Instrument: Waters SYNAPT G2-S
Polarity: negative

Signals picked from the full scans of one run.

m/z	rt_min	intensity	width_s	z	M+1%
578.866	9.53	3.3e2	48	-	-
784.736	9.53	3.2e2	53	-	-
300.810	9.53	3.0e2	52	-	-
840.699	9.53	2.6e2	68	-	-
217.853	9.53	2.4e2	28	-	-
195.050	9.53	2.4e2	41	-	-
475.175	9.53	2.4e2	57	-	-
764.755	9.53	2.4e2	44	-	-
368.798	9.53	2.4e2	35	-	-
213.038	9.53	1.8e2	37	-	-
271.227	9.59	1.6e3	20	-	-
342.872	9.59	1.4e3	73	1	15
114.934	9.59	1.1e3	61	-	-
395.238	9.59	7.5e2	12	-	-
478.846	9.59	6.8e2	57	-	-
842.701	9.59	2.9e2	44	-	-
416.802	9.59	2.5e2	85	-	-
494.820	9.67	8.6e2	65	-	-
410.860	9.67	8.4e2	68	-	-
199.850	9.67	6.0e2	40	-	-
177.903	9.67	5.6e2	57	-	-
698.780	9.67	5.1e2	57	-	-
714.755	9.67	5.0e2	76	-	-
682.809	9.67	4.1e2	50	-	-
376.903	9.67	4.0e2	57	-	-
594.752	9.67	3.7e2	60	-	-
750.796	9.67	3.7e2	81	-	-
332.843	9.67	3.5e2	52	-	-
772.714	9.67	3.4e2	48	-	-
830.744	9.67	3.3e2	60	-	-
614.819	9.67	3.3e2	73	-	-
225.062	9.67	2.9e2	32	-	-
822.721	9.67	2.8e2	40	-	-
453.924	9.67	2.7e2	33	-	-
664.827	9.67	2.3e2	57	-	-
138.910	9.67	2.3e2	93	-	-
137.892	9.67	2.2e2	233	-	-
794.691	9.67	2.1e2	56	-	-
816.671	9.67	2.0e2	24	-	-
174.887	9.67	1.9e2	37	-	-
832.660	9.67	1.8e2	45	-	-
102.957	9.73	1.3e3	262	-	-
426.833	9.73	9.0e2	52	-	-
546.835	9.73	5.3e2	45	-	-
442.891	9.73	5.2e2	52	-	-
170.944	9.73	4.8e2	57	-	-
630.792	9.73	4.7e2	61	-	-
184.916	9.73	4.0e2	40	-	-
195.906	9.73	4.0e2	93	-	-
118.933	9.73	3.7e2	50	-	-
165.042	9.73	3.6e2	35	-	-
762.748	9.73	3.4e2	40	-	-
207.898	9.73	3.3e2	37	-	-
378.272	9.73	3.1e2	32	-	-
770.700	9.73	3.0e2	45	-	-
348.816	9.73	3.0e2	45	-	-
710.745	9.73	2.6e2	24	-	-
836.687	9.73	2.5e2	25	-	-
680.794	9.73	2.1e2	24	-	-
726.711	9.73	1.9e2	24	-	-
222.841	9.81	9.9e2	68	1	25
118.927	9.81	8.9e2	93	-	-
704.800	9.81	7.8e2	40	-	-
358.845	9.81	7.7e2	81	-	-
562.808	9.81	6.5e2	81	-	-
798.714	9.81	6.4e2	32	1	54
610.812	9.81	4.4e2	60	-	-
662.832	9.81	4.0e2	33	-	-
341.139	9.81	4.0e2	33	-	-
526.759	9.81	3.6e2	69	-	-
746.702	9.81	3.5e2	76	-	-
385.938	9.81	3.2e2	121	-	-
284.841	9.81	3.1e2	48	-	-
484.793	9.81	2.7e2	28	-	-
439.272	9.81	2.5e2	53	-	-
197.067	9.81	2.5e2	96	-	-
132.902	9.81	2.0e2	24	-	-
129.929	9.81	2.0e2	61	-	-
431.191	9.87	1.7e3	52	1	38
306.823	9.87	1.0e3	60	3	32
290.858	9.87	6.2e2	73	-	-
374.811	9.87	5.5e2	52	-	-
782.738	9.87	5.3e2	37	-	-
184.863	9.87	3.0e2	56	-	-
338.758	9.87	2.8e2	48	-	-
762.677	9.87	2.8e2	32	-	-
646.856	9.87	2.4e2	68	-	-
838.693	9.87	2.3e2	45	-	-
225.001	9.87	1.9e2	40	-	-
512.878	9.87	1.7e2	28	-	-
337.204	9.95	1.6e3	45	1	21
442.806	9.95	5.6e2	53	-	-
198.864	9.95	5.5e2	28	-	-
662.739	9.95	5.4e2	56	-	-
272.883	9.95	4.9e2	68	-	-
730.727	9.95	4.6e2	108	-	-
554.856	9.95	4.0e2	45	-	-
558.794	9.95	3.5e2	56	-	-
766.773	9.95	3.5e2	61	-	-
307.823	9.95	3.4e2	48	-	-
236.841	9.95	3.2e2	33	-	-
812.695	9.95	3.1e2	45	-	-
605.875	9.95	2.9e2	28	-	-
767.763	9.95	1.4e2	45	-	-
416.874	10.01	9.6e2	24	-	-
510.792	10.01	6.2e2	44	-	-
578.779	10.01	5.5e2	68	-	-
104.954	10.01	5.2e2	70	-	-
846.714	10.01	4.3e2	37	-	-
568.754	10.01	3.6e2	12	-	-
626.784	10.01	3.2e2	20	-	-
236.961	10.01	2.8e2	81	-	-
167.033	10.01	2.1e2	20	-	-
818.707	10.01	1.8e2	23	-	-
814.715	10.01	1.8e2	40	-	-
128.929	10.07	1.0e3	169	-	-
212.911	10.07	7.8e2	104	-	-
312.835	10.07	5.7e2	65	-	-
102.932	10.07	5.3e2	129	-	-
736.740	10.07	3.3e2	28	-	-
322.797	10.07	3.3e2	65	-	-
652.775	10.07	3.2e2	40	-	-
814.691	10.07	3.2e2	101	-	-
374.821	10.07	3.2e2	56	-	-
238.814	10.07	2.9e2	69	-	-
804.753	10.07	2.2e2	41	-	-
254.810	10.07	1.8e2	28	-	-
808.830	10.14	5.9e2	100	-	-
239.835	10.14	5.2e2	68	-	-
239.067	10.14	3.2e2	57	-	-
338.867	10.14	2.8e2	28	-	-
348.897	10.20	4.0e2	36	-	-
794.709	10.20	3.5e2	12	-	-
510.795	10.20	3.3e2	68	-	-
101.941	10.20	2.9e2	108	-	-
526.770	10.20	2.6e2	57	-	-
275.890	10.20	2.0e2	23	-	-
782.745	10.28	5.1e2	53	-	-
646.770	10.28	4.3e2	45	-	-
364.860	10.28	3.9e2	48	-	-
418.882	10.28	3.1e2	48	-	-
578.871	10.28	2.5e2	16	-	-
202.858	10.28	2.5e2	48	-	-
778.721	10.28	2.4e2	28	-	-
600.784	10.28	1.9e2	56	-	-
101.934	10.34	1.2e3	133	-	-
201.859	10.34	5.6e2	76	-	-
684.740	10.34	3.1e2	68	-	-
752.710	10.34	2.0e2	40	-	-
688.752	10.34	1.7e2	41	-	-
333.134	10.42	1.3e3	32	-	-
280.898	10.42	5.3e2	85	-	-
295.159	10.42	4.8e2	25	-	-
328.809	10.42	3.8e2	99	-	-
460.865	10.42	3.8e2	81	-	-
142.928	10.42	3.5e2	81	-	-
842.775	10.42	3.4e2	53	-	-
724.869	10.42	2.9e2	88	-	-
334.916	10.42	2.8e2	20	-	-
788.696	10.42	1.7e2	28	-	-
365.140	10.48	7.4e2	41	-	-
183.013	10.48	4.7e2	108	-	-
680.795	10.48	2.8e2	51	-	-
726.714	10.48	2.0e2	48	-	-
584.795	10.53	7.7e2	28	-	-
296.872	10.53	4.6e2	28	-	-
516.810	10.53	4.5e2	36	-	-
822.705	10.53	3.0e2	48	-	-
309.152	10.53	2.6e2	65	-	-
574.769	10.53	2.3e2	20	-	-
173.082	10.53	1.6e2	28	-	-
668.751	10.61	3.1e2	28	-	-
605.870	10.61	2.4e2	28	-	-
841.786	10.61	2.3e2	20	-	-
670.765	10.61	1.6e2	25	-	-
616.753	10.61	1.4e2	28	-	-
206.989	10.61	1.1e2	16	-	-
179.055	10.67	3.1e2	148	-	-
244.976	10.67	3.0e2	32	-	-
765.754	10.67	2.4e2	33	-	-
348.885	10.75	6.1e2	45	-	-
516.817	10.75	3.2e2	88	-	-
326.187	10.75	2.7e2	76	-	-
578.867	10.75	2.5e2	92	-	-
333.925	10.81	3.2e2	40	-	-
294.181	10.81	1.9e2	85	-	-
500.830	10.89	4.4e2	32	-	-
225.957	10.89	3.1e2	44	-	-
757.825	10.89	2.8e2	63	-	-
328.904	10.89	2.7e2	40	-	-
444.892	10.89	1.9e2	61	-	-
569.832	10.89	1.9e2	20	-	-
233.972	10.94	1.9e2	61	-	-
841.780	11.00	3.2e2	31	-	-
612.817	11.00	2.8e2	35	-	-
758.812	11.00	2.6e2	56	-	-
644.756	11.00	2.5e2	28	-	-
848.764	11.00	2.1e2	60	-	-
396.893	11.00	1.5e2	28	-	-
309.176	11.08	4.3e2	25	-	-
705.816	11.08	2.2e2	56	-	-
831.750	11.08	2.2e2	64	-	-
770.706	11.08	2.2e2	36	-	-
431.191	11.08	1.4e2	33	-	-
574.780	11.08	1.3e2	25	-	-
724.872	11.14	2.1e2	97	-	-
434.853	11.14	1.9e2	35	-	-
145.052	11.14	1.7e2	33	-	-
341.196	11.22	3.8e2	56	-	-
826.807	11.22	3.2e2	28	-	-
686.739	11.22	2.4e2	40	-	-
417.884	11.22	2.3e2	20	-	-
442.807	11.22	1.9e2	61	-	-
195.066	11.22	1.7e2	36	-	-
596.840	11.27	4.1e2	69	-	-
250.964	11.27	3.8e2	48	-	-
816.770	11.27	3.7e2	92	-	-
197.991	11.27	3.4e2	44	-	-
820.728	11.27	3.0e2	44	-	-
706.802	11.35	7.5e2	28	-	-
570.828	11.35	4.4e2	64	-	-
181.992	11.35	2.6e2	36	-	-
376.906	11.35	2.2e2	23	-	-
309.152	11.35	2.1e2	36	-	-
766.759	11.35	1.9e2	20	-	-
810.762	11.35	1.9e2	25	-	-
774.809	11.35	1.4e2	36	-	-
836.691	11.41	3.4e2	61	-	-
602.778	11.41	2.2e2	63	-	-
213.038	11.41	1.9e2	60	-	-
738.751	11.47	4.9e2	15	-	-
842.776	11.47	4.3e2	68	-	-
151.013	11.47	3.6e2	136	-	-
838.732	11.47	2.9e2	28	-	-
794.769	11.47	1.4e2	36	-	-
528.896	11.47	1.4e2	60	-	-
364.864	11.55	4.4e2	31	-	-
832.749	11.55	3.5e2	44	-	-
142.996	11.55	2.3e2	132	-	-
562.803	11.55	2.2e2	48	-	-
360.970	11.55	2.0e2	28	-	-
337.205	11.55	1.7e2	33	-	-
622.852	11.61	3.6e2	48	-	-
806.777	11.61	3.1e2	28	-	-
752.716	11.61	2.6e2	44	-	-
621.845	11.61	2.5e2	60	-	-
805.749	11.61	2.4e2	109	-	-
308.959	11.61	2.3e2	33	-	-
809.758	11.61	1.7e2	76	-	-
690.830	11.68	4.5e2	117	-	-
637.820	11.68	4.3e2	40	-	-
782.732	11.68	3.1e2	25	-	-
225.957	11.68	1.7e2	31	-	-
746.700	11.68	1.5e2	51	-	-
516.820	11.74	4.4e2	33	-	-
806.735	11.74	4.3e2	40	1	34
220.955	11.74	3.7e2	201	-	-
773.798	11.74	2.5e2	36	-	-
197.068	11.74	2.2e2	72	-	-
627.798	11.74	1.7e2	36	-	-
780.743	11.74	1.7e2	15	-	-
738.801	11.74	1.4e2	25	-	-
788.764	11.82	1.3e3	112	-	-
489.274	11.82	4.3e2	36	-	-
470.897	11.82	3.8e2	28	-	-
740.752	11.82	3.1e2	33	-	-
849.765	11.82	2.7e2	64	-	-
560.799	11.88	4.0e2	79	-	-
767.767	11.88	1.9e2	41	-	-
576.771	11.88	1.9e2	44	-	-
195.063	11.94	2.1e2	81	-	-
326.904	11.94	2.1e2	92	-	-
279.163	12.02	5.8e2	31	-	-
830.754	12.02	5.3e2	40	-	-
553.859	12.02	3.5e2	112	-	-
128.035	12.02	3.0e2	84	-	-
728.720	12.02	2.9e2	116	-	-
798.797	12.02	2.1e2	44	-	-
794.785	12.02	2.1e2	23	-	-
574.775	12.02	2.1e2	44	-	-
386.937	12.02	1.5e2	16	-	-
381.230	12.07	1.0e3	36	-	-
323.168	12.07	3.5e2	59	-	-
764.804	12.07	2.2e2	48	-	-
823.719	12.07	1.5e2	33	-	-
141.924	12.15	5.1e2	71	-	-
752.727	12.15	4.6e2	92	-	-
307.194	12.15	3.5e2	88	-	-
348.882	12.15	3.5e2	28	-	-
726.715	12.15	2.9e2	48	-	-
492.811	12.15	2.4e2	40	-	-
828.724	12.15	1.2e2	44	-	-
178.051	12.21	1.4e3	88	-	-
558.802	12.21	6.3e2	31	-	-
180.923	12.21	5.2e2	104	-	-
712.745	12.21	3.5e2	144	-	-
325.180	12.29	5.5e2	28	-	-
406.853	12.29	4.2e2	144	-	-
250.144	12.29	3.8e2	84	-	-
832.754	12.29	3.3e2	73	-	-
621.853	12.29	3.1e2	53	-	-
848.768	12.29	3.1e2	51	-	-
770.703	12.29	3.0e2	44	-	-
201.859	12.29	2.0e2	36	-	-
321.173	12.35	1.5e3	33	-	-
213.015	12.35	7.6e2	77	-	-
668.768	12.35	4.9e2	104	-	-
773.789	12.35	4.5e2	36	-	-
239.067	12.35	3.6e2	96	-	-
782.742	12.35	3.1e2	28	-	-
600.784	12.35	2.6e2	68	-	-
806.785	12.35	2.5e2	31	-	-
342.870	12.35	2.1e2	56	-	-
340.864	12.35	2.0e2	53	-	-
757.818	12.40	3.6e2	48	-	-
196.024	12.40	3.3e2	105	-	-
836.679	12.40	2.5e2	20	-	-
132.901	12.40	2.3e2	129	-	-
213.037	12.40	2.3e2	41	-	-
812.682	12.40	2.1e2	32	-	-
714.742	12.40	1.8e2	28	-	-
778.735	12.48	8.0e2	119	-	-
209.079	12.48	4.2e2	129	-	-
233.972	12.48	3.3e2	56	-	-
805.734	12.48	2.9e2	36	-	-
790.749	12.48	2.8e2	25	-	-
448.822	12.48	2.1e2	28	-	-
501.845	12.48	1.7e2	40	-	-
820.713	12.54	6.2e2	92	-	-
705.811	12.54	3.6e2	28	-	-
726.723	12.54	3.5e2	80	-	-
690.823	12.54	2.4e2	40	-	-
836.756	12.54	2.3e2	40	-	-
294.182	12.62	3.5e2	53	-	-
705.805	12.62	3.4e2	96	-	-
282.906	12.62	2.1e2	41	-	-
129.929	12.62	2.0e2	25	-	-
190.928	12.62	1.9e2	43	-	-
136.041	12.62	1.8e2	69	-	-
839.737	12.62	1.6e2	21	-	-
491.359	12.68	4.0e2	60	-	-
338.866	12.68	4.0e2	43	-	-
796.706	12.68	3.7e2	76	-	-
236.961	12.68	2.3e2	91	-	-
311.202	12.68	2.3e2	40	-	-
353.199	12.68	2.2e2	93	-	-
686.745	12.68	2.0e2	117	-	-
179.057	12.68	1.9e2	40	-	-
766.764	12.68	1.5e2	56	-	-
364.869	12.76	5.4e2	52	-	-
395.130	12.76	4.5e2	40	-	-
822.712	12.76	4.2e2	96	-	-
836.696	12.76	3.3e2	25	-	-
224.999	12.76	3.1e2	44	-	-
476.842	12.76	2.9e2	36	-	-
810.678	12.76	2.9e2	40	-	-
353.214	12.76	2.4e2	40	-	-
219.000	12.76	1.8e2	36	-	-
279.163	12.81	1.1e3	32	-	-
313.173	12.81	7.2e2	28	-	-
752.731	12.81	4.1e2	33	-	-
490.814	12.81	3.9e2	51	-	-
121.029	12.81	3.8e2	63	-	-
167.033	12.81	1.9e2	32	-	-
197.992	12.81	1.8e2	56	-	-
183.012	12.87	8.1e2	52	-	-
476.836	12.87	4.4e2	72	-	-
194.907	12.87	3.8e2	48	-	-
292.986	12.87	3.6e2	84	-	-
213.038	12.87	2.9e2	73	-	-
599.090	12.87	2.8e2	56	-	-
384.193	12.87	1.6e2	40	-	-
313.165	12.95	1.6e3	36	-	-
157.012	12.95	7.2e2	140	-	-
182.921	12.95	4.4e2	48	-	-
187.098	12.95	3.4e2	77	-	-
271.064	12.95	3.3e2	40	-	-
377.161	12.95	3.1e2	28	-	-
144.045	12.95	3.0e2	33	-	-
239.069	12.95	2.7e2	16	-	-
341.004	12.95	2.4e2	53	-	-
615.062	12.95	2.3e2	25	-	-
531.104	13.01	4.5e2	28	-	-
324.890	13.01	3.8e2	52	-	-
134.061	13.01	3.7e2	84	-	-
788.680	13.01	1.6e2	16	-	-
136.892	13.09	1.5e3	117	-	-
447.142	13.09	4.5e2	43	-	-
138.019	13.09	4.1e2	137	-	-
658.738	13.09	3.4e2	32	-	-
392.877	13.09	3.2e2	71	-	-
128.036	13.09	2.4e2	40	-	-
321.210	13.14	1.3e3	36	-	-
135.895	13.14	7.1e2	76	-	-
314.168	13.14	5.8e2	28	-	-
794.711	13.14	5.7e2	28	-	-
583.119	13.14	3.6e2	32	-	-
333.936	13.14	3.0e2	43	-	-
810.754	13.14	1.9e2	41	-	-
280.907	13.22	1.3e3	60	-	-
